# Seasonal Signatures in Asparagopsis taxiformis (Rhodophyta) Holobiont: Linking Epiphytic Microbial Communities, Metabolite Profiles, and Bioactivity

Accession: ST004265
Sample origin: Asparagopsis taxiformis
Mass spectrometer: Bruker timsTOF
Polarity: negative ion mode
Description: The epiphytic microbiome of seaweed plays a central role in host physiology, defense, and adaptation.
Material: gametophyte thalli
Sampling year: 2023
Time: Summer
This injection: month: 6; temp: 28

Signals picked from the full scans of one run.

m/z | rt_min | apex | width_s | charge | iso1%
116.9507 | 0.21 | 1.3e3 | 4 | - | -
262.9075 | 0.25 | 1.5e3 | 8 | - | -
500.8155 | 0.25 | 1.1e3 | 13 | - | -
264.9088 | 0.30 | 1.1e3 | 10 | - | -
452.8115 | 0.32 | 1.1e3 | 9 | - | -
264.9264 | 0.35 | 1.4e3 | 10 | - | -
224.9167 | 0.35 | 1.2e3 | 11 | - | -
255.2336 | 0.39 | 1.3e3 | 13 | - | -
348.7767 | 0.51 | 2.9e3 | 7 | - | -
284.8211 | 0.54 | 2.7e3 | 9 | - | -
178.9352 | 0.57 | 2.9e3 | 9 | - | -
306.7846 | 0.57 | 2.9e3 | 10 | - | -
221.8729 | 0.57 | 2.7e3 | 7 | - | -
180.9333 | 0.57 | 2.6e3 | 9 | - | -
342.6757 | 0.66 | 2.7e3 | 7 | - | -
416.7832 | 0.66 | 2.0e3 | 9 | - | -
194.9427 | 0.66 | 1.8e3 | 6 | - | -
469.5797 | 0.68 | 1.4e3 | 5 | - | -
515.5688 | 0.70 | 1.7e3 | 6 | - | -
299.8759 | 0.70 | 1.6e3 | 7 | - | -
517.5671 | 0.70 | 1.4e3 | 5 | - | -
378.7082 | 0.72 | 2.0e3 | 10 | - | -
362.8180 | 0.72 | 1.2e3 | 5 | - | -
166.8980 | 0.74 | 2.4e3 | 23 | - | -
337.7411 | 0.74 | 2.3e3 | 10 | - | -
426.6944 | 0.74 | 2.3e3 | 10 | - | -
446.6407 | 0.74 | 1.7e3 | 16 | - | -
444.6436 | 0.76 | 2.6e3 | 22 | - | -
563.5548 | 0.76 | 2.2e3 | 6 | - | -
168.9469 | 0.78 | 2.1e3 | 18 | - | -
248.8246 | 0.86 | 2.6e3 | 22 | - | -
306.8305 | 0.86 | 1.4e3 | 10 | - | -
124.9568 | 0.88 | 2.6e3 | 24 | - | -
126.9538 | 0.88 | 1.8e3 | 26 | - | -
304.8319 | 0.88 | 1.3e3 | 11 | - | -
388.7367 | 0.89 | 1.6e3 | 16 | - | -
176.9361 | 1.12 | 1.6e3 | 23 | - | -
176.9363 | 1.41 | 1.2e3 | 6 | - | -
174.9925 | 1.46 | 1.2e3 | 6 | - | -
160.9152 | 1.53 | 2.5e3 | 40 | - | -
158.9181 | 1.64 | 2.7e3 | 36 | - | -
176.9360 | 1.69 | 1.6e3 | 16 | - | -
201.0259 | 1.74 | 2.7e3 | 172 | - | -
372.8233 | 1.81 | 1.3e3 | 15 | - | -
156.9435 | 1.84 | 1.5e3 | 37 | - | -
255.2334 | 1.88 | 1.1e3 | 7 | - | -
164.8997 | 1.98 | 1.1e3 | 9 | - | -
176.9366 | 2.06 | 1.4e3 | 10 | - | -
434.8449 | 2.13 | 1.2e3 | 8 | - | -
156.9433 | 2.15 | 1.7e3 | 27 | - | -
312.9146 | 2.29 | 1.3e3 | 24 | - | -
162.9016 | 2.37 | 1.3e3 | 21 | - | -
306.8303 | 2.41 | 2.5e3 | 62 | - | -
304.8323 | 2.42 | 2.8e3 | 60 | - | -
242.8304 | 2.42 | 1.1e3 | 7 | - | -
434.8443 | 2.49 | 1.2e3 | 7 | - | -
176.9361 | 2.51 | 1.5e3 | 6 | - | -
100.9858 | 2.51 | 1.4e3 | 15 | - | -
312.9147 | 2.51 | 1.2e3 | 10 | - | -
100.9858 | 2.63 | 1.9e3 | 25 | - | -
162.9198 | 2.75 | 1.4e3 | 11 | - | -
312.9148 | 2.77 | 1.5e3 | 12 | - | -
255.2334 | 2.82 | 1.5e3 | 64 | - | -
156.9433 | 2.84 | 1.6e3 | 15 | - | -
176.9362 | 3.06 | 1.3e3 | 9 | - | -
116.9509 | 3.25 | 1.3e3 | 7 | - | -
288.8877 | 3.44 | 2.1e3 | 221 | - | -
246.9286 | 3.71 | 2.1e3 | 53 | - | -
500.8157 | 3.71 | 1.3e3 | 19 | - | -
248.7564 | 3.76 | 1.5e3 | 34 | - | -
276.8190 | 3.95 | 1.4e3 | 9 | - | -
274.8210 | 3.97 | 2.1e3 | 26 | - | -
156.9433 | 3.99 | 1.7e3 | 33 | - | -
373.8270 | 3.99 | 1.3e3 | 10 | - | -
255.2334 | 4.00 | 1.3e3 | 8 | - | -
228.8135 | 4.02 | 1.3e3 | 8 | - | -
500.8161 | 4.05 | 1.6e3 | 45 | - | -
350.8712 | 4.14 | 1.1e3 | 9 | - | -
434.8447 | 4.16 | 1.8e3 | 105 | - | -
240.8237 | 4.16 | 1.7e3 | 14 | - | -
116.8933 | 4.16 | 1.5e3 | 15 | - | -
236.8288 | 4.16 | 1.4e3 | 9 | - | -
138.0199 | 4.17 | 1.5e3 | 6 | - | -
238.8262 | 4.21 | 2.4e3 | 20 | - | -
276.9373 | 4.21 | 1.2e3 | 10 | - | -
292.8461 | 4.28 | 1.3e3 | 6 | - | -
276.9373 | 4.30 | 1.2e3 | 10 | - | -
394.8516 | 4.31 | 2.8e3 | 222 | - | -
454.6615 | 4.33 | 1.3e3 | 8 | - | -
530.5920 | 4.35 | 2.6e3 | 11 | - | -
536.5863 | 4.35 | 2.1e3 | 15 | - | -
452.6630 | 4.35 | 2.1e3 | 12 | - | -
450.6652 | 4.35 | 1.6e3 | 7 | - | -
244.9065 | 4.40 | 1.2e3 | 10 | - | -
354.7837 | 4.43 | 1.4e3 | 27 | - | -
312.7733 | 4.47 | 1.7e3 | 29 | - | -
226.8339 | 4.50 | 1.2e3 | 9 | - | -
306.8988 | 4.50 | 1.1e3 | 12 | - | -
310.7754 | 4.52 | 1.8e3 | 35 | - | -
114.8958 | 4.55 | 1.8e3 | 14 | - | -
162.9015 | 4.60 | 2.1e3 | 205 | - | -
350.8708 | 4.62 | 1.5e3 | 31 | - | -
352.7858 | 4.66 | 1.2e3 | 9 | - | -
506.8331 | 4.67 | 1.2e3 | 15 | - | -
182.9889 | 4.69 | 1.4e3 | 19 | - | -
282.8262 | 4.76 | 1.6e3 | 9 | - | -
280.8286 | 4.78 | 2.6e3 | 28 | - | -
278.8308 | 4.78 | 1.7e3 | 13 | - | -
312.8232 | 4.78 | 1.2e3 | 11 | - | -
438.8028 | 4.78 | 1.1e3 | 11 | - | -
140.9195 | 4.86 | 2.1e3 | 91 | - | -
163.8967 | 4.86 | 1.3e3 | 10 | - | -
114.8957 | 4.92 | 2.4e3 | 24 | - | -
214.8356 | 4.92 | 1.3e3 | 19 | - | -
244.9067 | 4.96 | 1.6e3 | 29 | - | -
164.8995 | 5.04 | 2.0e3 | 200 | - | -
430.8224 | 5.06 | 2.5e3 | 11 | - | -
299.0452 | 5.06 | 1.7e3 | 19 | - | -
438.8033 | 5.06 | 1.4e3 | 19 | - | -
138.8754 | 5.06 | 1.4e3 | 16 | - | -
374.8355 | 5.10 | 2.2e3 | 6 | - | -
436.8055 | 5.10 | 1.6e3 | 38 | - | -
255.2340 | 5.12 | 1.1e3 | 11 | - | -
310.8783 | 5.14 | 1.5e3 | 28 | - | -
500.8618 | 5.14 | 1.5e3 | 7 | - | -
344.7815 | 5.14 | 1.0e3 | 8 | - | -
218.8312 | 5.19 | 1.5e3 | 49 | - | -
240.0793 | 5.22 | 2.4e3 | 38 | - | -
178.8445 | 5.24 | 2.5e3 | 101 | - | -
328.7825 | 5.24 | 1.3e3 | 7 | - | -
142.9174 | 5.26 | 2.2e3 | 106 | - | -
346.7386 | 5.26 | 1.8e3 | 9 | - | -
348.7369 | 5.26 | 1.7e3 | 9 | - | -
418.6634 | 5.28 | 2.8e3 | 23 | - | -
180.8423 | 5.28 | 2.5e3 | 68 | - | -
432.6942 | 5.30 | 2.3e3 | 36 | - | -
144.9651 | 5.30 | 1.6e3 | 106 | - | -
290.8483 | 5.32 | 2.3e3 | 141 | - | -
221.0676 | 5.32 | 2.0e3 | 32 | - | -
330.7621 | 5.32 | 1.6e3 | 23 | - | -
430.6962 | 5.32 | 1.4e3 | 29 | - | -
261.0603 | 5.34 | 2.4e3 | 35 | - | -
434.6925 | 5.34 | 1.8e3 | 34 | - | -
388.6861 | 5.34 | 1.3e3 | 7 | - | -
244.9061 | 5.34 | 1.2e3 | 6 | - | -
230.8313 | 5.36 | 2.7e3 | 33 | - | -
390.6847 | 5.36 | 2.0e3 | 31 | - | -
241.0760 | 5.36 | 1.4e3 | 11 | - | -
420.6756 | 5.38 | 2.4e3 | 22 | - | -
550.5652 | 5.38 | 1.9e3 | 19 | - | -
308.7602 | 5.38 | 1.7e3 | 29 | - | -
548.5677 | 5.38 | 1.5e3 | 9 | - | -
214.8354 | 5.38 | 1.5e3 | 43 | - | -
416.6803 | 5.40 | 2.8e3 | 37 | - | -
480.1744 | 5.42 | 1.5e3 | 5 | - | -
310.7577 | 5.49 | 1.7e3 | 27 | - | -
182.9889 | 5.53 | 1.3e3 | 20 | - | -
380.7144 | 5.55 | 2.2e3 | 5 | - | -
309.1717 | 5.55 | 2.2e3 | 11 | - | -
163.8965 | 5.57 | 1.1e3 | 9 | - | -
224.8763 | 5.64 | 2.3e3 | 121 | - | -
436.8054 | 5.67 | 1.5e3 | 21 | - | -
438.8031 | 5.69 | 1.6e3 | 19 | - | -
204.9713 | 5.70 | 1.4e3 | 9 | - | -
372.7136 | 5.72 | 2.1e3 | 62 | - | -
270.9431 | 5.72 | 1.1e3 | 5 | - | -
434.8453 | 5.76 | 1.6e3 | 40 | - | -
312.8235 | 5.76 | 1.2e3 | 6 | - | -
482.8697 | 5.77 | 1.7e3 | 7 | - | -
484.8664 | 5.79 | 2.7e3 | 8 | - | -
472.8659 | 5.79 | 2.4e3 | 6 | - | -
398.8105 | 5.79 | 2.2e3 | 147 | - | -
172.9436 | 5.81 | 2.2e3 | 5 | - | -
170.9452 | 5.81 | 2.0e3 | 4 | - | -
256.8286 | 5.82 | 1.7e3 | 12 | - | -
270.9430 | 5.88 | 1.8e3 | 39 | - | -
310.9358 | 5.91 | 1.3e3 | 19 | - | -
456.8352 | 5.93 | 1.4e3 | 28 | - | -
350.8710 | 5.94 | 2.5e3 | 57 | - | -
376.9073 | 5.94 | 1.4e3 | 14 | - | -
612.7982 | 5.96 | 1.5e3 | 17 | - | -
301.8467 | 5.98 | 2.7e3 | 11 | - | -
876.8488 | 5.98 | 1.6e3 | 17 | - | -
305.8426 | 6.00 | 2.5e3 | 10 | - | -
210.9265 | 6.00 | 2.3e3 | 7 | - | -
626.0221 | 6.00 | 2.0e3 | 4 | - | -
624.0241 | 6.02 | 2.5e3 | 6 | - | -
172.9109 | 6.02 | 1.5e3 | 10 | - | -
500.8165 | 6.03 | 1.4e3 | 16 | - | -
362.7530 | 6.05 | 2.8e3 | 10 | - | -
206.8315 | 6.05 | 1.9e3 | 69 | - | -
754.9220 | 6.10 | 1.8e3 | 10 | - | -
209.1551 | 6.12 | 2.0e3 | 7 | - | -
812.8676 | 6.16 | 2.5e3 | 8 | - | -
814.8640 | 6.16 | 2.2e3 | 8 | - | -
164.8994 | 6.16 | 1.4e3 | 23 | - | -
438.8031 | 6.16 | 1.3e3 | 18 | - | -
330.8408 | 6.17 | 2.1e3 | 138 | - | -
277.1813 | 6.19 | 2.6e3 | 4 | - | -
396.8125 | 6.19 | 2.1e3 | 144 | - | -
178.8446 | 6.19 | 1.8e3 | 15 | - | -
142.9173 | 6.19 | 1.5e3 | 17 | - | -
140.9195 | 6.19 | 1.5e3 | 8 | - | -
332.8389 | 6.21 | 2.3e3 | 158 | - | -
552.7759 | 6.23 | 1.8e3 | 4 | - | -
138.8755 | 6.23 | 1.6e3 | 32 | - | -
600.8327 | 6.24 | 2.4e3 | 6 | - | -
436.8050 | 6.24 | 1.3e3 | 18 | - | -
420.1051 | 6.28 | 2.9e3 | 5 | - | -
208.8296 | 6.28 | 2.2e3 | 62 | - | -
518.8279 | 6.28 | 2.0e3 | 17 | - | -
326.9071 | 6.28 | 1.7e3 | 8 | - | -
520.8260 | 6.30 | 1.7e3 | 6 | - | -
172.9109 | 6.30 | 1.3e3 | 13 | - | -
310.8783 | 6.32 | 2.4e3 | 71 | - | -
162.9604 | 6.34 | 2.6e3 | 62 | - | -
244.9064 | 6.34 | 2.3e3 | 64 | - | -
434.8458 | 6.34 | 1.6e3 | 12 | - | -
140.9784 | 6.35 | 2.9e3 | 73 | - | -
100.9859 | 6.35 | 2.7e3 | 170 | - | -
239.0603 | 6.35 | 2.5e3 | 5 | - | -
612.7986 | 6.35 | 1.5e3 | 11 | - | -
376.9071 | 6.35 | 1.4e3 | 14 | - | -
310.9357 | 6.35 | 1.3e3 | 9 | - | -
166.9578 | 6.37 | 1.8e3 | 66 | - | -
456.8352 | 6.37 | 1.8e3 | 15 | - | -
117.9289 | 6.37 | 1.5e3 | 6 | - | -
204.9714 | 6.37 | 1.4e3 | 8 | - | -
241.2177 | 6.41 | 1.8e3 | 20 | - | -
416.8431 | 6.42 | 2.1e3 | 130 | - | -
359.8163 | 6.42 | 2.0e3 | 4 | - | -
546.8267 | 6.42 | 1.7e3 | 45 | - | -
352.8638 | 6.42 | 1.2e3 | 6 | - | -
296.7609 | 6.44 | 2.6e3 | 41 | - | -
436.8044 | 6.47 | 1.4e3 | 5 | - | -
596.7477 | 6.49 | 2.7e3 | 15 | - | -
328.7645 | 6.49 | 2.7e3 | 4 | - | -
330.7632 | 6.49 | 2.3e3 | 4 | - | -
166.8975 | 6.49 | 1.4e3 | 4 | - | -
644.7343 | 6.51 | 3.0e3 | 5 | - | -
516.8222 | 6.51 | 2.0e3 | 14 | - | -
514.8237 | 6.51 | 1.9e3 | 13 | - | -
224.8764 | 6.51 | 1.8e3 | 10 | - | -
292.8462 | 6.53 | 2.3e3 | 152 | - | -
226.8311 | 6.53 | 2.1e3 | 6 | - | -
142.9174 | 6.55 | 2.6e3 | 7 | - | -
226.8741 | 6.55 | 2.0e3 | 159 | - | -
118.9116 | 6.57 | 3.0e3 | 134 | - | -
140.9195 | 6.57 | 2.5e3 | 8 | - | -
328.7827 | 6.57 | 1.9e3 | 5 | - | -
814.8814 | 6.57 | 1.8e3 | 9 | - | -
680.4428 | 6.60 | 3.0e3 | 6 | - | -
816.8801 | 6.60 | 1.7e3 | 7 | - | -
242.7905 | 6.60 | 1.7e3 | 11 | - | -
240.7925 | 6.60 | 1.6e3 | 6 | - | -
360.7380 | 6.63 | 1.8e3 | 6 | - | -
358.7396 | 6.63 | 1.7e3 | 6 | - | -
297.1536 | 6.65 | 2.8e3 | 8 | - | -
636.5024 | 6.68 | 1.9e3 | 9 | - | -
162.9202 | 6.68 | 1.6e3 | 8 | - | -
164.8993 | 6.68 | 1.5e3 | 10 | - | -
282.8263 | 6.68 | 1.3e3 | 6 | - | -
362.7526 | 6.71 | 2.4e3 | 6 | - | -
360.7547 | 6.71 | 2.2e3 | 6 | - | -
166.9575 | 6.71 | 1.6e3 | 8 | - | -
630.5092 | 6.74 | 1.8e3 | 7 | - | -
986.7489 | 6.75 | 2.2e3 | 6 | - | -
330.8411 | 6.75 | 1.5e3 | 11 | - | -
398.8101 | 6.75 | 1.4e3 | 15 | - | -
166.8976 | 6.77 | 2.2e3 | 4 | - | -
312.8232 | 6.77 | 1.4e3 | 65 | - | -
880.8175 | 6.79 | 1.6e3 | 9 | - | -
224.8768 | 6.79 | 1.6e3 | 8 | - | -
718.3159 | 6.79 | 1.1e3 | 8 | - | -
752.9040 | 6.81 | 2.3e3 | 18 | - | -
456.8357 | 6.86 | 1.3e3 | 6 | - | -
332.7281 | 6.88 | 2.1e3 | 58 | - | -
204.9710 | 6.88 | 1.2e3 | 19 | - | -
334.7265 | 6.90 | 2.4e3 | 19 | - | -
310.8783 | 6.90 | 2.4e3 | 100 | - | -
310.9354 | 6.92 | 1.5e3 | 25 | - | -
144.9653 | 6.94 | 1.9e3 | 7 | - | -
596.7388 | 6.94 | 1.6e3 | 11 | - | -
644.7253 | 6.96 | 1.6e3 | 5 | - | -
166.8982 | 6.96 | 1.6e3 | 8 | - | -
710.4171 | 6.98 | 2.9e3 | 5 | - | -
591.0494 | 6.98 | 2.9e3 | 10 | - | -
164.8994 | 6.98 | 2.4e3 | 6 | - | -
162.9015 | 6.98 | 2.3e3 | 12 | - | -
751.9101 | 6.98 | 1.7e3 | 6 | - | -
160.9223 | 6.98 | 1.5e3 | 5 | - | -
244.8283 | 6.98 | 1.4e3 | 8 | - | -
358.7392 | 7.00 | 2.3e3 | 5 | - | -
440.6641 | 7.00 | 1.9e3 | 8 | - | -
350.8710 | 7.02 | 2.8e3 | 64 | - | -
244.9064 | 7.02 | 2.7e3 | 87 | - | -
274.1815 | 7.02 | 2.2e3 | 7 | - | -
550.5658 | 7.02 | 2.0e3 | 11 | - | -
506.8331 | 7.04 | 2.9e3 | 51 | - | -
246.8993 | 7.04 | 1.5e3 | 8 | - | -
456.8347 | 7.04 | 1.4e3 | 10 | - | -
270.9433 | 7.04 | 1.4e3 | 19 | - | -
162.9604 | 7.06 | 2.6e3 | 105 | - | -
352.8636 | 7.06 | 1.4e3 | 10 | - | -
598.7374 | 7.08 | 1.5e3 | 12 | - | -
658.7671 | 7.09 | 2.1e3 | 9 | - | -
660.7650 | 7.09 | 1.7e3 | 7 | - | -
292.8465 | 7.11 | 1.9e3 | 16 | - | -
332.8393 | 7.11 | 1.7e3 | 14 | - | -
330.8407 | 7.11 | 1.7e3 | 19 | - | -
396.8125 | 7.11 | 1.5e3 | 13 | - | -
136.8777 | 7.11 | 1.5e3 | 16 | - | -
250.7545 | 7.13 | 1.7e3 | 9 | - | -
398.8106 | 7.13 | 1.5e3 | 6 | - | -
842.8421 | 7.15 | 1.4e3 | 4 | - | -
340.7239 | 7.17 | 2.6e3 | 8 | - | -
736.9121 | 7.17 | 1.4e3 | 12 | - | -
252.7520 | 7.19 | 1.7e3 | 5 | - | -
338.7261 | 7.21 | 2.7e3 | 6 | - | -
235.1342 | 7.21 | 2.4e3 | 6 | - | -
166.9576 | 7.21 | 1.8e3 | 71 | - | -
328.8811 | 7.21 | 1.5e3 | 5 | - | -
295.0110 | 7.22 | 2.7e3 | 9 | - | -
210.8876 | 7.22 | 1.6e3 | 7 | - | -
319.2320 | 7.24 | 1.6e3 | 6 | - | -
226.8743 | 7.24 | 1.6e3 | 14 | - | -
290.8485 | 7.26 | 1.7e3 | 20 | - | -
258.8445 | 7.28 | 1.9e3 | 5 | - | -
736.8518 | 7.33 | 2.6e3 | 9 | - | -
530.5923 | 7.33 | 2.2e3 | 4 | - | -
732.8571 | 7.33 | 1.5e3 | 7 | - | -
283.2281 | 7.35 | 1.9e3 | 6 | - | -
546.8267 | 7.38 | 1.4e3 | 9 | - | -
244.8281 | 7.38 | 1.3e3 | 10 | - | -
752.9215 | 7.40 | 2.7e3 | 19 | - | -
144.9650 | 7.40 | 1.4e3 | 40 | - | -
376.9076 | 7.42 | 1.5e3 | 10 | - | -
286.8913 | 7.45 | 1.4e3 | 25 | - | -
626.8484 | 7.49 | 2.4e3 | 4 | - | -
246.8266 | 7.51 | 2.5e3 | 5 | - | -
248.8246 | 7.51 | 1.8e3 | 4 | - | -
188.9054 | 7.51 | 1.4e3 | 23 | - | -
525.0189 | 7.52 | 2.6e3 | 4 | - | -
844.8583 | 7.56 | 3.0e3 | 6 | - | -
890.8637 | 7.56 | 1.9e3 | 17 | - | -
134.8948 | 7.56 | 1.4e3 | 12 | - | -
442.6615 | 7.58 | 2.9e3 | 12 | - | -
296.8239 | 7.58 | 2.2e3 | 8 | - | -
760.9085 | 7.58 | 2.0e3 | 8 | - | -
866.8715 | 7.58 | 1.5e3 | 5 | - | -
569.6227 | 7.62 | 2.4e3 | 9 | - | -
710.7347 | 7.66 | 1.5e3 | 5 | - | -
400.9450 | 7.67 | 2.4e3 | 4 | - | -
398.9464 | 7.67 | 2.1e3 | 4 | - | -
712.7327 | 7.67 | 1.2e3 | 8 | - | -
792.6591 | 7.71 | 2.3e3 | 9 | - | -
138.8754 | 7.71 | 2.2e3 | 121 | - | -
321.2118 | 7.71 | 2.1e3 | 4 | - | -
790.6598 | 7.71 | 2.1e3 | 10 | - | -
698.9689 | 7.71 | 1.3e3 | 5 | - | -
796.8614 | 7.72 | 2.2e3 | 8 | - | -
120.9097 | 7.72 | 2.1e3 | 5 | - | -
118.9116 | 7.72 | 2.1e3 | 4 | - | -
780.8922 | 7.72 | 1.9e3 | 4 | - | -
288.7378 | 7.72 | 1.5e3 | 6 | - | -
487.1926 | 7.72 | 1.4e3 | 4 | - | -
876.8026 | 7.74 | 2.4e3 | 13 | - | -
136.8777 | 7.74 | 2.0e3 | 11 | - | -
489.1913 | 7.74 | 1.4e3 | 4 | - | -
966.7762 | 7.74 | 1.3e3 | 5 | - | -
770.8701 | 7.74 | 1.3e3 | 4 | - | -
290.7754 | 7.74 | 1.3e3 | 9 | - | -
768.8720 | 7.76 | 1.9e3 | 6 | - | -
794.8555 | 7.76 | 1.5e3 | 5 | - | -
884.8517 | 7.78 | 1.8e3 | 17 | - | -
964.7771 | 7.78 | 1.4e3 | 9 | - | -
270.9430 | 7.78 | 1.1e3 | 8 | - | -
584.8376 | 7.79 | 1.6e3 | 4 | - | -
714.9284 | 7.79 | 1.3e3 | 7 | - | -
809.9507 | 7.81 | 1.5e3 | 6 | - | -
263.1658 | 7.83 | 2.9e3 | 5 | - | -
690.9395 | 7.86 | 1.6e3 | 6 | - | -
286.8910 | 7.86 | 1.4e3 | 16 | - | -
288.7385 | 7.88 | 1.7e3 | 4 | - | -
284.7420 | 7.90 | 1.9e3 | 16 | - | -
246.8987 | 7.92 | 1.8e3 | 88 | - | -
756.7569 | 7.94 | 1.6e3 | 13 | - | -
754.7595 | 7.94 | 1.5e3 | 15 | - | -
114.9343 | 7.95 | 1.7e3 | 44 | - | -
352.8635 | 7.97 | 1.6e3 | 48 | - | -
144.9652 | 7.97 | 1.4e3 | 33 | - | -
136.8778 | 8.01 | 1.2e3 | 12 | - | -
858.8726 | 8.05 | 2.2e3 | 21 | - | -
876.8021 | 8.07 | 1.9e3 | 4 | - | -
210.8876 | 8.07 | 1.5e3 | 22 | - | -
444.6501 | 8.09 | 1.6e3 | 4 | - | -
486.9718 | 8.11 | 2.3e3 | 4 | - | -
366.1665 | 8.13 | 2.2e3 | 47 | - | -
868.8570 | 8.13 | 2.0e3 | 5 | - | -
778.9194 | 8.13 | 1.6e3 | 4 | - | -
